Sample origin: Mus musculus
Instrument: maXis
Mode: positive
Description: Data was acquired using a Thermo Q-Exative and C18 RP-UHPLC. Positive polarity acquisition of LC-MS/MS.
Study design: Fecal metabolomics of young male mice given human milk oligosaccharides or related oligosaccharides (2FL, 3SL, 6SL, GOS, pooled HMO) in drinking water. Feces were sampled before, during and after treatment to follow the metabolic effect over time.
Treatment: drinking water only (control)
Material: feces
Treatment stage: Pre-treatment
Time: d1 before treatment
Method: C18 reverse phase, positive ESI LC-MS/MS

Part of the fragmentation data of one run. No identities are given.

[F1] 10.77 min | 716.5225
VERY STRONG [> 50 %]: 716.5226
MEDIUM [4–15 %]: 668.1503	667.8193	667.4819
WEAK [≤ 4 %]: 438.3089	696.8484	467.8318	668.4966	447.3213	482.3421	175.1423	409.7847	682.2655	709.5122	117.0991	681.9722	511.3652	424.2987	400.2867	158.9744	713.5306	536.3691	115.0791	668.5558	554.4037	453.3128	389.2689	496.8379	386.2653	482.9576	224.1763

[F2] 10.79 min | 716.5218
VERY STRONG [> 50 %]: 716.5227
MEDIUM [4–15 %]: 667.8260
WEAK [≤ 4 %]: 668.1534	667.4844	569.4059	668.4822	389.2671	482.8336	563.4091	505.3626	438.3089	351.2395	482.3395	709.5015	447.3164	419.2828	714.5049	395.2674	714.9944	380.2693	607.4489	205.1526	467.3256	233.1867	380.7684	665.4781	424.2951	444.3106

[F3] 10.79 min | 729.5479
VERY STRONG [> 50 %]: 682.1615	682.8309	679.4961	725.8515	405.2651	475.3241	726.5217	389.2700	504.3512	682.4967	467.3332	417.2831	447.3125	579.4001	505.3596	175.1415	562.3978	637.4475	563.4009
STRONG [15–50 %]: 359.7436	521.3633	409.2903	683.1687	388.2649	380.2593	347.2189	87.0478	727.5031	359.2344	438.3107	503.3418	453.3211

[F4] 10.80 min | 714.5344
VERY STRONG [> 50 %]: 667.4836	668.1553	667.8203
STRONG [15–50 %]: 668.4910	511.3588	540.3805	361.2391	679.4906	496.8528	467.8260	621.4488	482.8382	409.2878	395.2667	505.3677	709.5074	380.2644	424.7937	438.8141	373.2481	583.4202	431.3039	447.3187
MEDIUM [4–15 %]: 351.2463	313.2151	593.4193	172.1175	157.1332	402.2729	563.3981	711.4741	453.3170	667.5461	133.0945	89.0644

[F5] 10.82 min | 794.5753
VERY STRONG [> 50 %]: 794.5756
MEDIUM [4–15 %]: 745.8719	373.7529	607.4327	496.3558	668.1532	381.2461	541.3769	730.8663	628.9348	725.5134	737.5446	679.4931	746.2039	196.0279	745.5314	716.8572	717.2149	483.3255	289.0130	731.8635	468.3331	746.5497	746.8837	328.2198	380.2689	751.7816	783.6841	402.2691	134.0987	151.0934	371.2704	425.2053	674.1511	215.1668	729.7874

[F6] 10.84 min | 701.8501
VERY STRONG [> 50 %]: 701.8459
MEDIUM [4–15 %]: 158.9702	682.1649	255.1693	186.1325	375.2599	467.3273	175.1409	389.2700	670.9681	433.3014	331.2269	683.5125
WEAK [≤ 4 %]: 700.0038	605.4373	373.2502	431.2974	563.4085	371.2606	666.4750	329.2577	489.8542	322.2117	682.4976	697.1938	359.2312	660.2200	402.2844	699.9657	150.1056	621.4626	157.1076	518.3612	667.8023

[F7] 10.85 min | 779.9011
VERY STRONG [> 50 %]: 779.9011
MEDIUM [4–15 %]: 731.1965	731.8621	716.1939	668.1548	731.5422	563.4036	667.4833
WEAK [≤ 4 %]: 446.3114	731.2974	389.2715	409.2782	519.8600	439.2953	511.8552	737.5348	730.8729	152.0972	716.5152	548.8814	667.8287	373.2633	732.2095	540.8600	577.4077	467.3307	380.2558	431.8026	331.2417	687.1442	293.1956	730.1913	747.7818	351.7424	758.9951

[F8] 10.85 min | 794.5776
VERY STRONG [> 50 %]: 794.5800
MEDIUM [4–15 %]: 717.1912	338.7188	173.1102	202.1260	745.8737	716.8392	396.2687	716.5240	447.3095	628.9489	599.4182	112.0549	741.4448	224.8144	668.1676	628.4312	309.6961	621.4329	750.5457	438.8285	784.6708	425.2903	435.9767	746.8824	172.1115	747.1350
WEAK [≤ 4 %]: 368.2205	790.2885	455.3055	739.5090	682.5297	361.2574	731.2231	100.0919	509.3576

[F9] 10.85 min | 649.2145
VERY STRONG [> 50 %]: 649.2149
STRONG [15–50 %]: 621.4498	313.2213	646.1981	483.3379	533.3745	417.7901	606.9454	244.1842	382.2458	213.0298	527.7044	645.7635	647.4641	389.2691	495.1412	191.0006	231.1418	519.3458	548.4037	557.0690	331.1947	510.3541	349.1967	166.1024	390.2975	476.3061	592.4217

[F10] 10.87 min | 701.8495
VERY STRONG [> 50 %]: 701.8488
WEAK [≤ 4 %]: 447.3201	409.2907	389.2754	402.2823	117.0972	489.3460	665.4768	467.3325	431.3066	166.0965	547.8962	518.3693	682.1658	525.8837	563.4072	433.3038	380.2647	607.4296	409.7901	157.1363	438.3131	429.3050	496.3448	375.2547	576.4097	175.1375	621.4527	547.3866	683.1567

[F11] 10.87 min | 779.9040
VERY STRONG [> 50 %]: 779.9042
MEDIUM [4–15 %]: 519.3580	99.0889	701.8467	731.2105	577.9048	549.3768	667.4908	728.7759	489.3553
WEAK [≤ 4 %]: 668.4809	606.4346	453.3276	731.8857	496.3457	716.5369	518.8694	716.2046	563.3994	431.2892	730.8782	716.8564	504.3707	718.4740	380.2724	409.7902	581.4108	533.3684	461.3631	460.8225	577.4066	627.9856	215.1532	682.8484	389.2680	776.9182

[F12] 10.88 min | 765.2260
VERY STRONG [> 50 %]: 765.2278
STRONG [15–50 %]: 716.8568
MEDIUM [4–15 %]: 716.5231	716.1982	717.1971	524.3668	701.8398	447.3098
WEAK [≤ 4 %]: 717.8582	380.7647	439.3075	701.5202	526.3679	761.5456	431.3041	373.2562	745.8792	117.1031	439.7971	482.3341	722.2592	372.2571	504.3621	351.2402	179.1290	417.2805	751.6977	531.8745	594.4254	691.1072	157.1105	389.2649	648.9722	730.2686	563.4019	681.4642

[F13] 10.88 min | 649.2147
VERY STRONG [> 50 %]: 649.2134
STRONG [15–50 %]: 647.4620	525.3643	613.4370
MEDIUM [4–15 %]: 604.8674	359.2322	533.3104	494.0196	146.9250	267.1907	506.3752	642.4556	452.1309	624.8211	478.3319	620.9462	460.8252	531.8607	585.7762	358.9610	401.2773	621.4218	645.7249	368.9085

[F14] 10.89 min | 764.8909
VERY STRONG [> 50 %]: 764.8900
MEDIUM [4–15 %]: 716.5266	716.1935	439.2937	717.1991
WEAK [≤ 4 %]: 482.3486	701.8434	562.4022	497.8486	419.2842	621.4473	447.3066	117.0987	525.8539	467.3275	714.5177	717.5209	504.3496	179.1276	446.3072	717.8547	468.3190	526.3895	716.8524	723.5423	492.3664	375.2474	391.2485	482.4296	496.3601	569.8998	147.1098	453.3142	424.2912	563.4080	737.5614

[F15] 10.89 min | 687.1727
VERY STRONG [> 50 %]: 687.1729
STRONG [15–50 %]: 667.8271	667.4855
MEDIUM [4–15 %]: 467.3315	679.5077	175.1398	409.2869	389.2654	380.2646	331.2253	685.4885	438.3049	668.1614	99.0864	563.4060	583.4127	545.3893	668.4964	496.3573	596.4293	233.1859	186.1348	447.3181	680.4945
WEAK [≤ 4 %]: 638.7428	647.9097	666.1161	255.1694	621.4440

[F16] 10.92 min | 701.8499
VERY STRONG [> 50 %]: 701.8498
WEAK [≤ 4 %]: 489.3396	438.3090	467.3365	431.3052	373.2586	447.3155	460.3229	409.2931	433.2994	351.2427	402.2812	175.1395	679.5038	621.4514	518.8672	554.9046	375.2574	380.2642	373.7585	491.3499	549.3921	380.7704	467.8323	409.7907	525.8853	666.4794	563.4095

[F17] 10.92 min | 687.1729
VERY STRONG [> 50 %]: 687.1716
WEAK [≤ 4 %]: 563.4055	667.8284	467.3328	438.3111	621.4581	505.3608	447.3201	186.1319	409.7898	685.4940	400.7875	667.4880	554.8949	583.4252	371.2536	668.1569	661.4734	244.1806	117.0954	679.4990	525.8865	380.7568	437.8054	564.4123	438.8139

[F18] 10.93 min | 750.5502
VERY STRONG [> 50 %]: 750.5510
MEDIUM [4–15 %]: 702.1804	701.8478	702.5170	703.1953	467.3322	289.1763	191.1404	686.8347	719.0007	708.2479	117.0959	533.3656
WEAK [≤ 4 %]: 438.3194	576.3118	402.7759	683.4249	737.5459	388.2605	701.5181	563.3932	716.8481	686.5936	745.7245	233.1853	637.4681	115.0813	223.1577	389.2811	388.7525	446.7930	460.8226	108.0882	707.5118	424.3156	748.2160

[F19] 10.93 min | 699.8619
VERY STRONG [> 50 %]: 696.9982
STRONG [15–50 %]: 431.3018	460.3277	505.3628	696.7481	438.3078	409.2881	433.2983	496.3564	696.4921	607.4416	389.2748	402.2812	697.2437	685.7334	447.3183	186.1353	517.3732	679.4895	467.3344	665.4819	621.4550	317.2136	489.3507	373.7559	491.3433	518.3634	117.0954	313.2196	697.1624

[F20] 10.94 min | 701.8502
VERY STRONG [> 50 %]: 701.8501
WEAK [≤ 4 %]: 431.3025	460.3257	685.9844	518.3680	186.1322	438.3147	402.2807	496.3531	117.0967	489.3481	467.3362	679.4968	665.4834	505.3621	563.4133	373.2593	364.2527	447.3154	608.4409	380.2662	409.2887	322.2215	351.2404	433.2995	525.3790

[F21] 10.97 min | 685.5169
VERY STRONG [> 50 %]: 438.3120	409.2881	496.3554	467.3324	389.2718	505.3601	447.3181	679.4950	583.4221	380.2657	438.8108
STRONG [15–50 %]: 117.0964	313.2149	380.7641	554.4047	621.4485	525.3786	351.2431	563.4050	564.4176	371.2595	555.3958	157.1305	545.3860	342.2352	682.4946	215.1564	680.5013

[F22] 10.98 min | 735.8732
VERY STRONG [> 50 %]: 735.8718
STRONG [15–50 %]: 687.5089
MEDIUM [4–15 %]: 687.1738	686.8329	716.1768	733.5527	687.8491	716.5138	685.4825	389.2748	380.7578	688.1860	395.2657	172.1167	716.8497
WEAK [≤ 4 %]: 696.5069	506.4052	495.8537	697.0131	158.9721	419.2783	371.2533	361.2419	717.4514	661.0388	706.5399	733.5197	424.2924	432.8109	109.0906	232.8223	545.3922	342.7627	687.0121

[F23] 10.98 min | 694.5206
VERY STRONG [> 50 %]: 431.2995	518.3594	409.2835	375.2573	447.3181	692.4986
STRONG [15–50 %]: 518.8684	389.2680	496.3561	576.4186	489.3351	380.2707	691.5059	496.8570	438.3141	431.8092	402.2759	665.4672	373.2537	351.2452	432.2991	433.3022	186.1306	607.4221	461.3257	460.3195	468.3311	233.1861	331.2242	489.8457	621.4378	677.5032	680.4960	554.3900	674.5291	661.4682

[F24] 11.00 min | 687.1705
VERY STRONG [> 50 %]: 687.1705
WEAK [≤ 4 %]: 685.4866	505.3591	447.3162	409.2858	389.2702	380.2662	680.4958	117.0968	621.4500	438.3116	467.3298	496.8575	525.3755	679.4938	438.8109	351.2431	467.8365	563.4072	313.2155	496.3526	448.3183	622.4569	497.3573	554.9119	390.2642	409.7862	175.1420

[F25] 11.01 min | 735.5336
VERY STRONG [> 50 %]: 735.5363
MEDIUM [4–15 %]: 687.1700	686.8303	687.5046	687.8395
WEAK [≤ 4 %]: 419.2819	593.4191	366.2498	453.3151	175.1452	621.4501	482.3354	496.8532	733.5206	598.9362	395.2746	688.1700	496.3502	400.2822	505.3598	303.1910	691.0197	511.3592	482.8326	453.8181	641.4683	685.9829	709.5139	409.7859	688.5166	477.3209	716.5325	331.2238	438.3119

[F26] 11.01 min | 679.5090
VERY STRONG [> 50 %]: 438.3106	313.2153	380.2641	496.3514	447.3153	409.7900	467.3288	409.2856	505.3593	389.2726	233.1878
STRONG [15–50 %]: 603.4425	467.8293	525.3734	583.4138	496.8615	117.0975	380.7668	351.2440	342.2344	612.4530	545.3885	554.4026	322.2184	445.3018	371.2565	526.3873	554.8951	137.1114	327.2400	670.4968	439.3072	458.3237	564.4081	400.7830	633.4540

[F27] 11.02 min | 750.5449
VERY STRONG [> 50 %]: 750.5459
WEAK [≤ 4 %]: 701.8398	702.1770	505.3556	475.3267	446.3010	525.3690	467.8338	496.3575	313.2115	409.2853	554.4091	562.3912	460.3264	533.3651	748.2081	389.2636	446.8208	431.8008	186.1286	746.7682	215.1514	417.2824	447.3130	482.3441	695.4800	580.4132	731.5362	621.4478	687.1625	117.0984	747.8651	157.1264	553.8892	737.5339	89.0652

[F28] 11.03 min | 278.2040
VERY STRONG [> 50 %]: 191.0943	233.1433	205.1124	105.0741	117.0743	179.0931	203.0953	155.0916	129.0767
STRONG [15–50 %]: 204.1025	178.0866	192.0988	218.1206	91.0569	234.1469	278.2044	219.1245	207.1276	217.1109	115.0596	193.1110	149.0261	165.0810
MEDIUM [4–15 %]: 190.0851	103.0575	189.0781	128.0661	106.0770	141.0757	180.1012	167.0881	153.0772	129.1264	92.0622	206.1111	145.0957

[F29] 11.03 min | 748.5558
VERY STRONG [> 50 %]: 701.5009	701.8421	702.5161	702.1779	330.2139
STRONG [15–50 %]: 438.2962	562.3853	737.5468	489.3462	482.3385	591.4128	446.3040	186.1356	744.7744	475.8218	637.4370	157.1300	496.3550	505.3537	745.8748	175.1459	223.1489	447.3227	400.2803	504.8419	99.0855	640.4664	533.3724	373.2540	562.9006	380.2649	696.5010	621.4866	738.5383

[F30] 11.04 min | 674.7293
VERY STRONG [> 50 %]: 674.7234
STRONG [15–50 %]: 331.2145	175.1440	195.1652	389.2750	511.3463	233.1865	467.3094	313.2135	505.3589	323.2098	447.3170	308.6841	603.4306
MEDIUM [4–15 %]: 475.9829	564.3928	371.2611	387.1674	108.0915	605.4218	235.1686	301.9798	556.7000	89.0641	417.7837	453.8152	671.8328	166.1335	363.2130	416.9592	671.4670	299.1949	545.7131	578.4014

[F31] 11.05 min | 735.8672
VERY STRONG [> 50 %]: 735.8677
MEDIUM [4–15 %]: 686.8317	687.1661	687.4999	687.8343
WEAK [≤ 4 %]: 505.3611	453.3134	540.3766	733.5134	679.4938	380.2610	424.2923	447.3131	511.8502	734.0322	366.2545	518.8563	688.5048	438.3044	477.3198	496.3519	389.2602	511.3554	733.0141	400.7758	730.5957	409.7772	438.8125	651.4645	733.7761	328.2144	688.1686	467.8239	716.5267	670.9922	342.7370

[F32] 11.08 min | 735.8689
VERY STRONG [> 50 %]: 735.8689
MEDIUM [4–15 %]: 687.1664	687.4982
WEAK [≤ 4 %]: 686.8305	438.3074	511.3638	540.3832	496.8574	733.5274	87.0475	351.2412	389.2677	361.2354	688.1631	679.4981	424.2914	733.0106	734.3172	482.3387	687.8299	525.3652	733.5144	652.4665	733.7647	431.2999	497.3535	598.9133	419.2815	447.3078	510.3827	489.3447	496.3607	195.1568	460.8327

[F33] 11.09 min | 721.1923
VERY STRONG [> 50 %]: 721.1909
MEDIUM [4–15 %]: 701.8386	233.1858	505.3590	702.1798	117.0946	665.4562	701.5083	438.3117
WEAK [≤ 4 %]: 215.1514	547.3805	431.3100	567.9241	491.3359	428.9751	673.5137	621.4655	715.5051	718.7333	563.4283	422.8286	525.8784	99.0815	351.2410	518.3718	373.7544	493.3396	496.3529	87.0475	454.3112

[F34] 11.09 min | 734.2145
VERY STRONG [> 50 %]: 687.1672	687.5026	686.8327
STRONG [15–50 %]: 687.8359	447.3108	453.3191	409.2840	438.3118	496.3532	395.2701	709.5037	482.8391	467.3365	389.2636	731.5356	424.2940	409.7870	540.3807	431.3053	688.1738	380.2625	419.2772	453.8208	554.3974	511.3668	303.1879	433.2957	547.3903
MEDIUM [4–15 %]: 115.0819	489.3355

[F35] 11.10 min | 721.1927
VERY STRONG [> 50 %]: 721.1924
MEDIUM [4–15 %]: 518.3630	351.2393
WEAK [≤ 4 %]: 409.2910	563.3982	505.3533	496.8546	438.3050	313.2163	175.1406	701.8394	719.0109	489.3399	380.2665	519.3598	402.2807	363.2207	461.3176	489.8559	622.4547	554.3956	701.0043	467.8404	719.5762	275.1586	514.3611

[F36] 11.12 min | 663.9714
VERY STRONG [> 50 %]: 663.9746
STRONG [15–50 %]: 606.4363	476.3256	519.3608	316.2183	582.4106	371.2589	525.4074	531.5221	79.0705	431.2937	620.4287	566.4028
MEDIUM [4–15 %]: 221.0159	425.2996	445.9812	449.9743	402.2825	455.6513	339.2369	651.4614	273.2310	297.1699	514.0095	605.4254	117.0952	525.3726	547.8986	483.9886	412.2197	529.3519	583.9296

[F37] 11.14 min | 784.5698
VERY STRONG [> 50 %]: 784.5688
STRONG [15–50 %]: 735.8651	736.2009
MEDIUM [4–15 %]: 735.5287	736.8610	706.1732	720.8671	344.2348	604.4227	585.4205	512.3610	736.5332	706.5535	632.9524	730.3650	143.1031	417.7921	737.5401
WEAK [≤ 4 %]: 89.0679	188.1066	274.1945	446.3086	662.4673	146.0913	117.0977	381.2719	607.4421	674.9852	688.1782	402.2809	115.0817	187.1263	431.2908	186.1378	417.3046	475.3440

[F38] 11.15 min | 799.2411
VERY STRONG [> 50 %]: 799.2445
STRONG [15–50 %]: 497.3442
MEDIUM [4–15 %]: 158.9687	563.4045	461.8078	687.2607	735.5248	409.2801	548.3746	678.5589	721.1801	784.0377	613.9417	90.9843	726.5179	467.8384	578.3950	133.0922	576.4078	679.4951	490.8271	795.1373	101.0664	750.5450	345.2212	438.3063	439.3266	506.3677	591.4485	612.9519	737.5172	246.1658	351.2429	375.2597	605.4104	555.3924

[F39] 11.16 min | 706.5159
VERY STRONG [> 50 %]: 706.5156
MEDIUM [4–15 %]: 679.4924	467.3330	687.1677	438.3080	583.4205	496.3498	447.3129
WEAK [≤ 4 %]: 554.4043	467.8354	117.0921	686.8261	389.2692	409.2790	409.7906	621.4429	157.1108	563.3960	351.2423	525.3772	672.8997	554.8907	438.8070	371.2584	687.5087	422.0243	380.2645	175.1392

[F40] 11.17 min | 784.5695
VERY STRONG [> 50 %]: 784.5695
MEDIUM [4–15 %]: 735.8657	736.1985	735.5388	555.3865	736.8802	186.1349	623.4182	721.1860	518.3629	157.1291	755.9760
WEAK [≤ 4 %]: 447.3150	682.4842	449.2968	381.2558	381.7482	226.9644	611.9478	711.5167	489.8354	689.7535	734.0816	466.9914	325.2251	687.1777	237.1666	430.3184	706.8317	157.1067	467.8423	468.3416	107.0749
